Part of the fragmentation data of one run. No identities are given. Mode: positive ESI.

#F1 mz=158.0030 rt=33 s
tall:
97.008 / 106.992 / 125.002
medium:
78.997
short:
84.960 / 102.091 / 102.970 / 111.968 / 116.962 / 130.008 / 130.017 / 134.972 / 148.018 / 158.003

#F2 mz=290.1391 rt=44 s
tall:
290.140
medium:
166.867 / 243.914
short:
207.893 / 225.903 / 244.098 / 244.131 / 246.124 / 246.157 / 249.028 / 261.925 / 266.929 / 272.098 / 272.130

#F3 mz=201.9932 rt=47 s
tall:
97.008 / 130.008 / 148.018
medium:
78.997 / 120.024
short:
84.960 / 97.991 / 116.002 / 118.881 / 133.017 / 151.028 / 161.013 / 168.992 / 178.988

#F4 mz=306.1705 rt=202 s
tall:
306.172
medium:
288.160
short:
206.081 / 218.117 / 242.117 / 244.133 / 246.113 / 260.128 / 260.164 / 262.147 / 270.114 / 288.090 / 288.126 / 289.120

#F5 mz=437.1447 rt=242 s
tall:
267.103 / 281.119 / 283.134 / 299.129 / 313.109 / 327.124 / 355.119 / 373.125 / 391.137 / 401.125 / 401.169 / 419.138 / 419.188 / 437.143

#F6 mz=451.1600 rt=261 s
tall:
109.065 / 123.080 / 253.123 / 281.117 / 299.129 / 325.144 / 327.123 / 341.137 / 369.134 / 387.144 / 405.158 / 415.136 / 433.147
medium:
163.075

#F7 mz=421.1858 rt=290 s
tall:
173.060 / 339.159 / 385.166 / 403.129 / 403.186 / 421.192
medium:
251.107 / 269.118 / 297.113 / 357.133 / 357.171 / 367.154 / 375.143 / 385.127

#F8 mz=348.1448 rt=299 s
tall:
330.131 / 330.170
medium:
192.029 / 234.076 / 260.092 / 286.144 / 304.145
short:
140.035 / 206.045 / 242.117 / 244.133 / 284.131 / 302.137 / 331.119

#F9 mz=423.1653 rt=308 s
tall:
271.133 / 299.128 / 313.143 / 317.139 / 331.155 / 341.138 / 341.176 / 359.149 / 377.160 / 387.139 / 388.139 / 405.152 / 405.196 / 406.148

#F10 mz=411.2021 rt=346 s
tall:
109.065 / 125.060 / 135.080 / 139.076 / 165.091 / 175.112 / 189.127 / 231.138 / 287.164 / 329.175 / 375.181 / 376.140 / 393.190 / 394.150

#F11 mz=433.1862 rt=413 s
tall:
95.086 / 107.086 / 119.086 / 123.081 / 133.101 / 135.080 / 149.096 / 369.169 / 369.207 / 387.177 / 397.205 / 415.168 / 415.226 / 416.170

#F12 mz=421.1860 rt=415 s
tall:
107.086 / 109.065 / 119.086 / 123.081 / 297.149 / 357.170 / 375.181 / 385.164 / 385.202 / 386.163 / 403.170 / 403.215 / 404.172 / 421.180

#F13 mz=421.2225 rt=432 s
tall:
95.085 / 107.086 / 119.086 / 121.101 / 123.080 / 133.101 / 135.080 / 357.169 / 375.179 / 385.204 / 386.161 / 403.166 / 403.222 / 404.171

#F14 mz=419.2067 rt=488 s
tall:
119.086 / 355.191 / 401.193 / 419.203
medium:
107.085 / 121.101 / 123.080 / 133.101 / 145.101 / 149.096 / 373.203 / 383.183 / 384.185 / 401.234

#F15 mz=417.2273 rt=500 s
tall:
95.086 / 107.086 / 119.086 / 121.101 / 123.080 / 133.101 / 135.080 / 161.096 / 175.075 / 357.207 / 371.225 / 381.206 / 399.171 / 399.223

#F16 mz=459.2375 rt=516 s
tall:
95.085 / 107.085 / 109.065 / 119.085 / 121.101 / 133.101 / 145.101 / 147.117 / 149.096 / 175.112 / 191.106 / 395.222 / 441.225 / 459.243

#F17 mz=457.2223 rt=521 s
tall:
439.260 / 457.217
medium:
95.086 / 107.086 / 119.085 / 121.101 / 133.101 / 145.101 / 159.117 / 161.096 / 173.096 / 175.112 / 393.248 / 439.200

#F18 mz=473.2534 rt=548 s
tall:
95.085 / 107.085 / 119.086 / 121.101 / 123.080 / 133.101 / 145.101 / 159.117 / 455.244 / 473.258
medium:
105.070 / 147.117 / 161.096 / 175.112

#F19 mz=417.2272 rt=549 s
tall:
95.086 / 107.086 / 121.101 / 135.080 / 159.117 / 353.211 / 399.216 / 417.230
medium:
109.101 / 119.085 / 133.101 / 145.101 / 149.096 / 381.204

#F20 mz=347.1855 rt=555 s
tall:
329.174 / 329.212 / 347.182
medium:
95.086 / 107.085 / 109.101 / 119.085 / 121.101 / 159.117 / 171.117 / 283.170 / 287.164 / 301.181 / 311.164

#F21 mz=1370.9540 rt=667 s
tall:
439.203 / 495.265 / 551.328 / 607.391 / 663.454
medium:
383.140 / 440.206 / 496.270 / 552.326 / 608.398 / 664.456 / 665.465
short:
327.077 / 708.509

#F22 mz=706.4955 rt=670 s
tall:
439.203 / 495.266 / 551.328 / 607.391 / 663.453
medium:
327.078 / 383.141
short:
91.058 / 223.064 / 299.061 / 300.063 / 301.059 / 355.070 / 357.069

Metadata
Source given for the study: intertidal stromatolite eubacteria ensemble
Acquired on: Q Exactive
Site: S1
Setting: stromatolite barrage pool
Material: pool water (dissolved organic matter)
Method: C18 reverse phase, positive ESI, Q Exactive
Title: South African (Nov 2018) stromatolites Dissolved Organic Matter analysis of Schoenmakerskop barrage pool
